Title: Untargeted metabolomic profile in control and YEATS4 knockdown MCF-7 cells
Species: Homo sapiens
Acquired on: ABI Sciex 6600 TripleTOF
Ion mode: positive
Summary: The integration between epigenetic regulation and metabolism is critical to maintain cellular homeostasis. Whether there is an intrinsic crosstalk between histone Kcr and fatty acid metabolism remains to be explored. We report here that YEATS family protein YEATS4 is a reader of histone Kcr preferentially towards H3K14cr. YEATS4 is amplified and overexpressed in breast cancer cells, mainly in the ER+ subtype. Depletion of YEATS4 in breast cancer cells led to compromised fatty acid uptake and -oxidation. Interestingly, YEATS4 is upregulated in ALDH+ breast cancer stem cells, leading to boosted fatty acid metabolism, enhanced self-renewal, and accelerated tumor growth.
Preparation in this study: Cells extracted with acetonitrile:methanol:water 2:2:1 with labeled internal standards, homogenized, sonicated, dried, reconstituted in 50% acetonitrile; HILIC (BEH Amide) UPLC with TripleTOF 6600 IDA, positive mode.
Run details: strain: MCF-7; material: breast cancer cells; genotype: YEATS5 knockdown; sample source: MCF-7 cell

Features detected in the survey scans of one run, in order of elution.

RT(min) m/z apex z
6.20 402.231 1.5e3 -
6.20 750.108 1.5e3 -
6.21 83.063 1.2e4 -
6.21 93.047 7.3e3 1
6.21 95.063 5.7e3 -
6.21 361.222 4.9e3 1
6.21 251.133 4.1e3 -
6.21 366.085 2.9e3 -
6.22 293.095 4.3e3 -
6.22 480.133 3.4e3 -
6.22 129.662 1.8e3 -
6.22 147.618 1.7e3 -
6.23 285.081 4.5e3 -
6.23 384.202 3.0e3 -
6.23 355.056 2.9e3 -
6.23 192.031 2.7e3 -
6.23 808.180 2.7e3 1
6.23 587.347 2.2e3 2
6.23 256.102 2.0e3 -
6.23 348.083 1.7e3 -
6.23 112.090 1.4e3 -
6.24 186.014 6.6e3 1
6.24 263.096 4.4e3 -
6.24 161.097 3.0e3 -
6.24 399.159 1.6e3 -
6.26 418.258 5.7e3 1
6.26 317.194 5.6e3 1
6.26 312.129 3.7e3 -
6.26 362.100 3.7e3 -
6.27 262.139 1.4e4 -
6.27 246.190 8.9e3 -
6.27 645.826 1.9e3 -
6.28 493.112 4.1e3 -
6.28 603.274 2.0e3 1
6.29 659.165 7.6e3 -
6.29 675.130 5.9e3 1
6.29 830.451 3.2e3 -
6.29 702.419 2.7e3 1
6.29 843.389 2.4e3 1
6.29 386.082 2.2e3 -
6.29 537.188 1.5e3 -
6.29 274.113 1.5e3 -
6.30 637.184 7.7e3 1
6.30 245.069 7.0e3 -
6.30 144.015 4.2e3 -
6.30 490.196 4.1e3 1
6.30 688.147 3.7e3 -
6.30 747.443 2.4e3 -
6.30 356.090 2.3e3 -
6.30 178.515 1.9e3 -
6.30 680.388 1.9e3 -
6.30 960.247 1.6e3 1
6.30 1004.214 1.6e3 1
6.30 237.205 1.5e3 -
6.31 307.165 7.9e3 -
6.31 479.096 7.1e3 1
6.31 215.055 3.9e3 -
6.31 664.145 3.1e3 -
6.31 460.258 3.0e3 -
6.31 571.286 2.4e3 -
6.31 319.055 2.0e3 -
6.31 272.082 1.9e3 -
6.31 838.200 1.9e3 1
6.31 483.210 1.7e3 -
6.31 635.164 1.4e3 -
6.31 519.103 1.3e3 -
6.31 822.443 1.3e3 -
6.31 458.242 1.3e3 -
6.31 467.244 1.3e3 -
6.31 630.382 1.3e3 -
6.32 476.182 7.3e3 -
6.32 289.060 6.1e3 -
6.32 613.185 4.9e3 1
6.32 171.997 3.2e3 -
6.32 350.133 2.8e3 1
6.32 129.070 2.5e3 -
6.32 679.381 2.4e3 -
6.32 660.168 2.4e3 1
6.32 982.233 1.7e3 1
6.32 249.118 1.7e3 -
6.32 457.214 1.4e3 -
6.33 343.138 1.3e4 1
6.33 325.126 1.3e4 -
6.33 163.065 5.5e3 -
6.33 391.236 5.3e3 -
6.33 247.103 3.7e3 -
6.33 255.108 2.8e3 -
6.33 534.165 2.8e3 -
6.33 714.404 2.1e3 -
6.33 462.200 2.1e3 -
6.33 319.060 2.0e3 -
6.33 697.123 1.9e3 1
6.33 241.138 1.8e3 -
6.33 538.188 1.6e3 -
6.33 489.216 1.6e3 -
6.33 299.182 1.5e3 -
6.33 442.295 1.5e3 -
6.33 650.237 1.5e3 -
6.33 703.132 1.5e3 -
6.34 381.094 1.1e4 1
